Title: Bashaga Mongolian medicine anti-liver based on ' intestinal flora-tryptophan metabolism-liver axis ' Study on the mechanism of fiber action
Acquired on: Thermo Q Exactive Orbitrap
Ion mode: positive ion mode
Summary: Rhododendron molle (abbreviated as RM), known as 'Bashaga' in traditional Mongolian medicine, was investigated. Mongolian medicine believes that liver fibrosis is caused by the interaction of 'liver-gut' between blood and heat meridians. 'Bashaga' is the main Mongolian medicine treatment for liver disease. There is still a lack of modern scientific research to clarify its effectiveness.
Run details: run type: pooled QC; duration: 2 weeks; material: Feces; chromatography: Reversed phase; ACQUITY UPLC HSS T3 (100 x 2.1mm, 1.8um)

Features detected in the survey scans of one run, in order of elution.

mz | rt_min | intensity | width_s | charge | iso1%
807.009 | 10.10 | 1.4e6 | 24 | 2 | 101
784.995 | 10.10 | 1.3e6 | 28 | 2 | 107
829.022 | 10.10 | 1.2e6 | 24 | 2 | 81
740.969 | 10.10 | 1.2e6 | 21 | 2 | 71
451.319 | 10.10 | 1.1e6 | 9 | - | -
282.911 | 10.10 | 4.6e5 | 39 | - | -
891.521 | 10.10 | 4.2e5 | 17 | - | -
393.286 | 10.10 | 3.4e5 | 69 | - | -
510.392 | 10.10 | 2.9e5 | 13 | - | -
693.475 | 10.10 | 2.5e5 | 13 | - | -
454.338 | 10.10 | 1.9e5 | 15 | - | -
193.007 | 10.10 | 1.9e5 | 11 | - | -
139.993 | 10.10 | 1.8e5 | 11 | - | -
425.342 | 10.13 | 2.2e6 | 9 | - | -
443.352 | 10.13 | 1.8e6 | 9 | - | -
385.167 | 10.13 | 1.6e6 | 7 | - | -
738.491 | 10.13 | 1.2e6 | 32 | 2 | 97
470.337 | 10.13 | 1.2e6 | 7 | - | -
429.337 | 10.13 | 9.1e5 | 15 | 1 | 39
718.957 | 10.13 | 8.0e5 | 26 | - | -
809.485 | 10.13 | 6.3e5 | 11 | 2 | 95
142.984 | 10.13 | 6.3e5 | 17 | - | -
787.474 | 10.13 | 6.0e5 | 24 | 2 | 103
765.460 | 10.13 | 5.8e5 | 19 | 2 | 93
431.352 | 10.13 | 4.4e5 | 15 | - | -
100.012 | 10.13 | 3.4e5 | 24 | - | -
309.279 | 10.13 | 3.3e5 | 15 | - | -
721.434 | 10.13 | 3.3e5 | 23 | - | -
805.485 | 10.13 | 2.2e5 | 26 | - | -
316.183 | 10.13 | 2.0e5 | 24 | - | -
165.983 | 10.17 | 1.7e6 | 49 | - | -
762.982 | 10.17 | 1.4e6 | 15 | 2 | 85
201.976 | 10.17 | 1.1e6 | 30 | - | -
165.091 | 10.17 | 7.5e5 | 11 | - | -
397.347 | 10.17 | 7.1e5 | 19 | - | -
200.245 | 10.17 | 6.8e5 | 52 | - | -
743.446 | 10.17 | 6.2e5 | 13 | 2 | 82
286.906 | 10.17 | 3.8e5 | 79 | - | -
717.396 | 10.17 | 2.4e5 | 13 | - | -
284.911 | 10.20 | 1.2e6 | 58 | - | -
596.402 | 10.20 | 8.2e5 | 13 | - | -
201.234 | 10.20 | 5.4e5 | 64 | - | -
739.496 | 10.20 | 5.2e5 | 26 | - | -
243.003 | 10.20 | 3.0e5 | 62 | - | -
139.994 | 10.20 | 2.9e5 | 13 | - | -
587.383 | 10.20 | 2.8e5 | 28 | - | -
389.249 | 10.20 | 2.7e5 | 56 | - | -
125.973 | 10.20 | 2.6e5 | 21 | - | -
716.444 | 10.20 | 1.9e5 | 11 | - | -
143.981 | 10.24 | 2.4e6 | 51 | - | -
338.342 | 10.24 | 2.4e6 | 11 | 1 | 25
112.520 | 10.24 | 2.1e6 | 60 | - | -
138.995 | 10.24 | 2.0e6 | 53 | - | -
200.247 | 10.24 | 1.3e6 | 64 | - | -
114.017 | 10.24 | 1.2e6 | 60 | - | -
716.479 | 10.24 | 1.1e6 | 19 | 2 | 76
574.387 | 10.24 | 9.2e5 | 11 | 2 | 68
142.984 | 10.24 | 9.2e5 | 15 | - | -
469.330 | 10.24 | 9.2e5 | 11 | - | -
719.458 | 10.24 | 8.1e5 | 21 | 2 | 52
576.866 | 10.24 | 7.6e5 | 8 | - | -
415.321 | 10.24 | 7.4e5 | 8 | - | -
378.334 | 10.24 | 7.0e5 | 6 | - | -
761.508 | 10.24 | 6.7e5 | 32 | - | -
203.971 | 10.24 | 5.1e5 | 34 | - | -
490.309 | 10.24 | 4.7e5 | 56 | - | -
188.979 | 10.24 | 4.7e5 | 43 | - | -
171.993 | 10.24 | 3.9e5 | 28 | - | -
650.441 | 10.24 | 3.7e5 | 13 | 2 | 83
699.421 | 10.24 | 3.2e5 | 17 | - | -
328.915 | 10.24 | 3.0e5 | 17 | - | -
157.989 | 10.24 | 2.8e5 | 17 | - | -
443.807 | 10.24 | 2.4e5 | 32 | - | -
132.035 | 10.28 | 1.9e6 | 53 | - | -
152.995 | 10.28 | 1.7e6 | 41 | - | -
475.286 | 10.28 | 1.6e6 | 21 | 2 | 62
463.282 | 10.28 | 1.6e6 | 13 | - | -
552.375 | 10.28 | 1.3e6 | 8 | 2 | 67
532.839 | 10.28 | 1.2e6 | 6 | 2 | 49
140.996 | 10.28 | 1.2e6 | 64 | - | -
115.964 | 10.28 | 1.0e6 | 36 | - | -
121.024 | 10.28 | 1.0e6 | 34 | - | -
530.362 | 10.28 | 9.8e5 | 8 | 2 | 89
191.107 | 10.28 | 8.8e5 | 8 | - | -
165.991 | 10.28 | 8.6e5 | 30 | - | -
694.465 | 10.28 | 8.1e5 | 23 | 2 | 65
425.305 | 10.28 | 8.0e5 | 8 | - | -
696.943 | 10.28 | 7.0e5 | 26 | 2 | 93
117.960 | 10.28 | 5.9e5 | 30 | - | -
345.204 | 10.28 | 5.8e5 | 19 | - | -
133.033 | 10.28 | 5.7e5 | 28 | - | -
407.294 | 10.28 | 5.6e5 | 8 | - | -
198.017 | 10.28 | 5.4e5 | 34 | - | -
672.452 | 10.28 | 5.2e5 | 21 | 2 | 69
674.930 | 10.28 | 4.9e5 | 19 | 2 | 71
130.522 | 10.28 | 4.5e5 | 36 | - | -
113.519 | 10.28 | 4.3e5 | 26 | - | -
211.011 | 10.28 | 3.9e5 | 28 | - | -
112.967 | 10.28 | 3.5e5 | 32 | - | -
100.014 | 10.28 | 3.5e5 | 41 | - | -
195.994 | 10.28 | 3.5e5 | 45 | - | -
397.311 | 10.28 | 3.0e5 | 21 | - | -
574.455 | 10.28 | 2.4e5 | 15 | - | -
217.195 | 10.31 | 2.3e6 | 6 | - | -
723.388 | 10.31 | 1.8e6 | 8 | - | -
100.511 | 10.31 | 1.6e6 | 36 | - | -
721.387 | 10.31 | 1.4e6 | 6 | - | -
155.994 | 10.31 | 1.1e6 | 43 | - | -
235.133 | 10.31 | 9.5e5 | 11 | - | -
365.320 | 10.31 | 8.7e5 | 8 | - | -
725.383 | 10.31 | 7.9e5 | 6 | - | -
175.148 | 10.31 | 7.0e5 | 11 | - | -
399.326 | 10.31 | 6.7e5 | 11 | - | -
177.164 | 10.31 | 6.6e5 | 8 | - | -
133.101 | 10.31 | 6.5e5 | 8 | - | -
108.518 | 10.31 | 6.4e5 | 47 | - | -
203.180 | 10.31 | 5.9e5 | 15 | - | -
201.164 | 10.31 | 4.9e5 | 11 | - | -
166.991 | 10.31 | 4.9e5 | 39 | - | -
508.348 | 10.31 | 4.7e5 | 6 | - | -
257.227 | 10.31 | 4.6e5 | 17 | - | -
130.967 | 10.31 | 4.3e5 | 30 | - | -
383.331 | 10.31 | 4.1e5 | 15 | - | -
360.228 | 10.31 | 3.9e5 | 49 | - | -
132.032 | 10.31 | 3.3e5 | 19 | - | -
147.117 | 10.31 | 3.1e5 | 19 | - | -
473.309 | 10.31 | 3.1e5 | 28 | - | -
628.427 | 10.31 | 3.1e5 | 23 | - | -
109.516 | 10.31 | 3.0e5 | 45 | - | -
194.022 | 10.31 | 2.3e5 | 11 | - | -
428.316 | 10.34 | 2.5e6 | 6 | 1 | 35
333.240 | 10.34 | 2.2e6 | 11 | 1 | 16
123.079 | 10.34 | 1.7e6 | 17 | - | -
340.321 | 10.34 | 1.5e6 | 6 | - | -
314.305 | 10.34 | 1.2e6 | 8 | - | -
153.994 | 10.34 | 1.1e6 | 47 | - | -
954.636 | 10.34 | 8.5e5 | 9 | - | -
185.008 | 10.34 | 6.6e5 | 34 | - | -
200.224 | 10.34 | 6.2e5 | 36 | - | -
959.590 | 10.34 | 4.1e5 | 15 | - | -
199.181 | 10.34 | 3.0e5 | 34 | - | -
155.987 | 10.34 | 2.9e5 | 34 | - | -
137.988 | 10.34 | 2.8e5 | 38 | - | -
181.978 | 10.34 | 2.6e5 | 21 | - | -
498.270 | 10.34 | 2.4e5 | 21 | - | -
470.277 | 10.34 | 2.4e5 | 45 | - | -
111.519 | 10.38 | 1.9e6 | 47 | - | -
347.139 | 10.38 | 1.9e6 | 6 | - | -
312.677 | 10.38 | 1.7e6 | 6 | - | -
391.321 | 10.38 | 1.6e6 | 11 | - | -
200.228 | 10.38 | 1.4e6 | 36 | - | -
130.534 | 10.38 | 1.3e6 | 45 | - | -
476.290 | 10.38 | 1.2e6 | 11 | - | -
531.275 | 10.38 | 1.1e6 | 6 | - | -
112.519 | 10.38 | 9.8e5 | 47 | - | -
453.300 | 10.38 | 8.6e5 | 6 | - | -
110.519 | 10.38 | 7.3e5 | 51 | - | -
140.986 | 10.38 | 7.0e5 | 32 | - | -
109.524 | 10.38 | 5.1e5 | 23 | - | -
915.565 | 10.38 | 4.8e5 | 11 | - | -
183.989 | 10.38 | 4.8e5 | 38 | - | -
161.133 | 10.38 | 4.4e5 | 11 | - | -
134.530 | 10.38 | 3.5e5 | 28 | - | -
949.562 | 10.38 | 3.3e5 | 26 | - | -
131.974 | 10.38 | 2.8e5 | 28 | - | -
302.186 | 10.38 | 2.5e5 | 26 | - | -
208.015 | 10.38 | 2.4e5 | 53 | - | -
209.013 | 10.42 | 2.2e6 | 49 | - | -
439.319 | 10.42 | 1.3e6 | 9 | - | -
457.350 | 10.42 | 1.1e6 | 11 | - | -
866.584 | 10.42 | 1.1e6 | 6 | - | -
133.530 | 10.42 | 9.2e5 | 60 | - | -
629.439 | 10.42 | 8.7e5 | 28 | - | -
910.609 | 10.42 | 7.7e5 | 9 | 1 | 50
182.022 | 10.42 | 6.0e5 | 58 | - | -
871.539 | 10.42 | 5.9e5 | 9 | - | -
545.382 | 10.42 | 5.9e5 | 26 | - | -
354.932 | 10.42 | 4.7e5 | 49 | - | -
497.324 | 10.42 | 4.4e5 | 13 | - | -
143.959 | 10.42 | 3.7e5 | 41 | - | -
501.357 | 10.42 | 3.7e5 | 26 | - | -
453.334 | 10.42 | 3.5e5 | 23 | - | -
180.022 | 10.42 | 3.3e5 | 36 | - | -
120.528 | 10.42 | 3.2e5 | 56 | - | -
519.331 | 10.42 | 3.1e5 | 23 | - | -
140.951 | 10.42 | 2.7e5 | 21 | - | -
336.238 | 10.42 | 2.7e5 | 30 | - | -
163.991 | 10.45 | 2.3e6 | 51 | - | -
196.017 | 10.45 | 2.2e6 | 47 | - | -
394.332 | 10.45 | 1.9e6 | 11 | - | -
153.011 | 10.45 | 1.1e6 | 45 | - | -
189.164 | 10.45 | 1.0e6 | 9 | - | -
125.091 | 10.45 | 8.2e5 | 32 | - | -
110.521 | 10.45 | 7.7e5 | 26 | - | -
600.415 | 10.45 | 7.5e5 | 9 | - | -
822.557 | 10.45 | 7.0e5 | 11 | - | -
587.426 | 10.45 | 6.0e5 | 11 | - | -
827.511 | 10.45 | 5.8e5 | 11 | - | -
111.969 | 10.45 | 5.1e5 | 30 | - | -
167.986 | 10.45 | 4.5e5 | 47 | - | -
172.957 | 10.45 | 3.5e5 | 47 | - | -
101.509 | 10.45 | 3.2e5 | 32 | - | -
523.372 | 10.45 | 2.6e5 | 9 | - | -
113.020 | 10.45 | 1.8e5 | 15 | - | -
282.279 | 10.49 | 2.2e6 | 6 | - | -
455.350 | 10.49 | 1.8e6 | 9 | - | -
179.986 | 10.49 | 1.2e6 | 45 | - | -
495.345 | 10.49 | 1.1e6 | 9 | - | -
128.951 | 10.49 | 9.6e5 | 45 | - | -
178.991 | 10.49 | 8.1e5 | 45 | - | -
565.410 | 10.49 | 8.1e5 | 11 | - | -
111.985 | 10.49 | 8.0e5 | 36 | - | -
145.981 | 10.49 | 7.2e5 | 41 | - | -
221.012 | 10.49 | 6.5e5 | 56 | - | -
778.531 | 10.49 | 5.4e5 | 15 | - | -
100.957 | 10.49 | 4.6e5 | 49 | - | -
167.982 | 10.49 | 4.6e5 | 41 | - | -
471.345 | 10.49 | 4.6e5 | 19 | - | -
193.159 | 10.49 | 4.3e5 | 11 | - | -
473.362 | 10.49 | 4.1e5 | 11 | - | -
627.423 | 10.49 | 4.1e5 | 17 | - | -
269.227 | 10.49 | 3.7e5 | 13 | - | -
111.025 | 10.49 | 3.7e5 | 41 | - | -
195.009 | 10.49 | 3.7e5 | 21 | - | -
108.023 | 10.49 | 3.6e5 | 41 | - | -
160.984 | 10.49 | 2.8e5 | 28 | - | -
184.014 | 10.49 | 2.4e5 | 51 | - | -
123.092 | 10.49 | 2.4e5 | 11 | - | -
316.183 | 10.49 | 2.2e5 | 13 | - | -
166.983 | 10.49 | 2.0e5 | 24 | - | -
256.264 | 10.52 | 1.6e6 | 8 | - | -
613.444 | 10.52 | 1.5e6 | 26 | 1 | 40
455.314 | 10.52 | 1.4e6 | 13 | - | -
513.338 | 10.52 | 1.4e6 | 26 | 1 | 34
543.398 | 10.52 | 1.4e6 | 9 | 2 | 63
631.454 | 10.52 | 1.2e6 | 26 | 1 | 39
661.465 | 10.52 | 8.4e5 | 30 | 1 | 36
735.503 | 10.52 | 7.8e5 | 13 | - | -
611.428 | 10.52 | 6.2e5 | 30 | - | -
435.444 | 10.52 | 5.3e5 | 17 | - | -
644.422 | 10.52 | 4.8e5 | 54 | - | -
406.329 | 10.52 | 4.3e5 | 13 | - | -
630.442 | 10.52 | 4.1e5 | 30 | - | -
734.504 | 10.52 | 4.0e5 | 8 | - | -
559.397 | 10.52 | 3.8e5 | 13 | - | -
484.275 | 10.52 | 3.7e5 | 47 | - | -
665.497 | 10.52 | 3.6e5 | 13 | - | -
663.480 | 10.52 | 3.6e5 | 23 | - | -
657.433 | 10.52 | 2.4e5 | 15 | - | -
543.366 | 10.52 | 2.4e5 | 13 | - | -
527.356 | 10.56 | 2.4e6 | 9 | - | -
263.237 | 10.56 | 2.0e6 | 13 | - | -
247.242 | 10.56 | 1.8e6 | 6 | - | -
248.140 | 10.56 | 1.5e6 | 6 | - | -
268.654 | 10.56 | 1.4e6 | 6 | - | -
281.248 | 10.56 | 1.0e6 | 9 | - | -
227.627 | 10.56 | 9.2e5 | 9 | - | -
573.452 | 10.56 | 8.5e5 | 38 | - | -
515.353 | 10.56 | 8.2e5 | 6 | - | -
188.001 | 10.56 | 8.0e5 | 9 | - | -
398.242 | 10.56 | 6.8e5 | 39 | - | -
181.988 | 10.56 | 6.2e5 | 17 | - | -
383.331 | 10.56 | 5.5e5 | 15 | - | -
180.990 | 10.56 | 5.2e5 | 49 | - | -
224.012 | 10.56 | 5.1e5 | 43 | - | -
142.991 | 10.56 | 4.8e5 | 41 | - | -
174.957 | 10.56 | 4.4e5 | 15 | - | -
295.227 | 10.56 | 4.4e5 | 15 | - | -
445.277 | 10.56 | 3.6e5 | 21 | - | -
465.165 | 10.56 | 3.5e5 | 26 | - | -
589.446 | 10.56 | 3.1e5 | 21 | - | -
693.477 | 10.56 | 3.0e5 | 26 | - | -
737.504 | 10.56 | 3.0e5 | 13 | - | -
591.335 | 10.56 | 2.8e5 | 17 | - | -
184.018 | 10.56 | 2.6e5 | 26 | - | -
297.243 | 10.56 | 2.3e5 | 11 | - | -
443.299 | 10.56 | 2.3e5 | 13 | - | -
605.314 | 10.56 | 2.0e5 | 26 | - | -
454.337 | 10.56 | 2.0e5 | 17 | - | -
521.385 | 10.59 | 1.5e6 | 11 | 2 | 44
141.959 | 10.59 | 1.0e6 | 49 | - | -
479.313 | 10.59 | 9.7e5 | 17 | 1 | 41
501.850 | 10.63 | 1.6e6 | 6 | 2 | 60
633.470 | 10.63 | 1.5e6 | 15 | 1 | 39
469.293 | 10.63 | 1.3e6 | 9 | - | -
479.350 | 10.63 | 1.1e6 | 13 | - | -
782.563 | 10.63 | 9.9e5 | 6 | - | -
378.194 | 10.63 | 9.4e5 | 9 | - | -
469.343 | 10.63 | 9.2e5 | 11 | - | -
293.248 | 10.63 | 7.9e5 | 9 | - | -
659.449 | 10.63 | 6.7e5 | 26 | - | -
230.140 | 10.63 | 6.0e5 | 26 | - | -
852.603 | 10.63 | 4.9e5 | 15 | - | -
203.022 | 10.63 | 3.5e5 | 45 | - | -
764.552 | 10.63 | 3.0e5 | 11 | - | -
662.410 | 10.63 | 2.5e5 | 15 | - | -
781.527 | 10.63 | 2.3e5 | 21 | - | -
162.907 | 10.63 | 2.3e5 | 36 | - | -
833.478 | 10.63 | 2.3e5 | 9 | - | -
479.836 | 10.67 | 1.9e6 | 9 | 2 | 45
936.683 | 10.67 | 1.0e6 | 6 | - | -
122.097 | 10.67 | 1.0e6 | 83 | - | -
504.307 | 10.67 | 8.3e5 | 17 | 2 | 79
383.313 | 10.67 | 8.2e5 | 13 | - | -
133.033 | 10.67 | 5.2e5 | 36 | - | -
247.167 | 10.67 | 4.6e5 | 62 | - | -
349.274 | 10.67 | 4.5e5 | 9 | - | -
468.846 | 10.67 | 4.1e5 | 11 | - | -
206.021 | 10.67 | 4.0e5 | 60 | - | -
941.638 | 10.67 | 4.0e5 | 6 | - | -
401.342 | 10.67 | 3.1e5 | 17 | - | -
808.579 | 10.67 | 2.8e5 | 24 | - | -
110.017 | 10.67 | 2.8e5 | 15 | - | -
228.233 | 10.67 | 2.1e5 | 24 | - | -
369.261 | 10.70 | 8.1e5 | 11 | - | -
694.509 | 10.70 | 4.7e5 | 6 | - | -
417.746 | 10.70 | 4.2e5 | 9 | - | -
445.368 | 10.70 | 3.7e5 | 13 | - | -
200.253 | 10.70 | 3.4e5 | 13 | - | -
414.303 | 10.70 | 3.0e5 | 9 | - | -
200.219 | 10.70 | 2.4e5 | 24 | - | -
288.217 | 10.70 | 2.0e5 | 15 | - | -
457.823 | 10.74 | 2.5e6 | 9 | 2 | 51
442.168 | 10.74 | 1.8e6 | 19 | - | -
444.165 | 10.74 | 1.7e6 | 19 | 1 | 19
200.228 | 10.74 | 1.4e6 | 64 | - | -
443.352 | 10.74 | 1.4e6 | 9 | 1 | 25
484.352 | 10.74 | 1.4e6 | 11 | 1 | 51
446.832 | 10.74 | 7.4e5 | 9 | - | -
425.342 | 10.74 | 3.6e5 | 21 | - | -
853.585 | 10.77 | 2.5e6 | 9 | - | -
461.363 | 10.77 | 2.0e6 | 9 | 1 | 47
435.810 | 10.77 | 9.9e5 | 9 | - | -
600.416 | 10.77 | 7.4e5 | 9 | - | -
135.117 | 10.77 | 5.8e5 | 9 | - | -
142.984 | 10.77 | 5.0e5 | 26 | - | -
501.356 | 10.77 | 2.7e5 | 13 | - | -
170.981 | 10.77 | 2.5e5 | 43 | - | -
575.467 | 10.81 | 1.6e6 | 34 | 1 | 48
602.432 | 10.81 | 4.4e5 | 17 | - | -
513.419 | 10.81 | 2.9e5 | 56 | - | -
387.199 | 10.81 | 2.2e5 | 22 | - | -
270.331 | 10.81 | 2.0e5 | 32 | - | -
821.602 | 10.81 | 1.8e5 | 15 | - | -
765.532 | 10.84 | 2.5e6 | 11 | 1 | 37
483.382 | 10.84 | 2.0e6 | 11 | 1 | 41
479.334 | 10.84 | 2.1e5 | 9 | - | -
562.387 | 10.88 | 2.4e6 | 6 | - | -
421.310 | 10.88 | 1.6e6 | 9 | - | -
439.321 | 10.88 | 9.5e5 | 11 | - | -
165.091 | 10.88 | 8.0e5 | 21 | - | -
586.878 | 10.88 | 6.8e5 | 11 | 2 | 115
425.378 | 10.88 | 3.7e5 | 9 | - | -
205.123 | 10.88 | 3.7e5 | 11 | - | -
443.171 | 10.88 | 2.9e5 | 15 | - | -
716.443 | 10.88 | 2.0e5 | 13 | - | -
543.354 | 10.92 | 1.3e6 | 6 | - | -
584.422 | 10.92 | 1.2e6 | 9 | - | -
399.326 | 10.92 | 9.9e5 | 15 | - | -
685.462 | 10.92 | 7.1e5 | 13 | - | -
382.332 | 10.92 | 7.0e5 | 13 | - | -
307.263 | 10.92 | 6.5e5 | 9 | - | -
401.342 | 10.92 | 5.3e5 | 11 | - | -
533.829 | 10.92 | 4.0e5 | 15 | - | -
805.485 | 10.92 | 3.8e5 | 19 | - | -
533.328 | 10.92 | 2.9e5 | 15 | - | -
374.727 | 10.92 | 2.8e5 | 13 | - | -
454.338 | 10.92 | 2.5e5 | 13 | - | -
301.162 | 10.92 | 1.8e5 | 15 | - | -
520.839 | 10.95 | 2.0e6 | 9 | - | -
663.450 | 10.95 | 1.3e6 | 11 | 1 | 37
296.295 | 10.95 | 4.1e5 | 15 | - | -
442.376 | 10.95 | 3.3e5 | 15 | - | -
633.454 | 10.99 | 2.4e6 | 9 | - | -
974.662 | 10.99 | 1.4e6 | 11 | - | -
643.912 | 10.99 | 1.3e6 | 6 | 2 | 70
465.821 | 10.99 | 2.8e5 | 17 | - | -
570.421 | 10.99 | 2.8e5 | 30 | - | -
864.625 | 10.99 | 2.4e5 | 38 | - | -
443.807 | 10.99 | 2.2e5 | 11 | - | -
519.278 | 10.99 | 2.0e5 | 17 | - | -
101.035 | 10.99 | 1.9e5 | 15 | - | -
174.128 | 10.99 | 1.7e5 | 26 | - | -
621.899 | 11.02 | 2.3e6 | 8 | 2 | 58
886.610 | 11.02 | 2.2e6 | 6 | - | -
589.428 | 11.02 | 1.9e6 | 11 | - | -
930.636 | 11.02 | 1.7e6 | 8 | - | -
281.248 | 11.02 | 1.2e6 | 6 | - | -
935.591 | 11.02 | 9.2e5 | 8 | - | -
263.237 | 11.02 | 7.4e5 | 11 | - | -
542.390 | 11.02 | 7.4e5 | 8 | - | -
330.300 | 11.02 | 2.9e5 | 13 | - | -
214.253 | 11.02 | 2.6e5 | 19 | - | -
545.403 | 11.06 | 2.2e6 | 8 | - | -
193.159 | 11.06 | 2.1e6 | 8 | - | -
599.886 | 11.06 | 2.0e6 | 8 | 2 | 85
481.366 | 11.06 | 2.0e6 | 17 | - | -
602.364 | 11.06 | 1.1e6 | 8 | 2 | 76
233.190 | 11.06 | 1.0e6 | 8 | - | -
133.101 | 11.06 | 9.5e5 | 8 | - | -
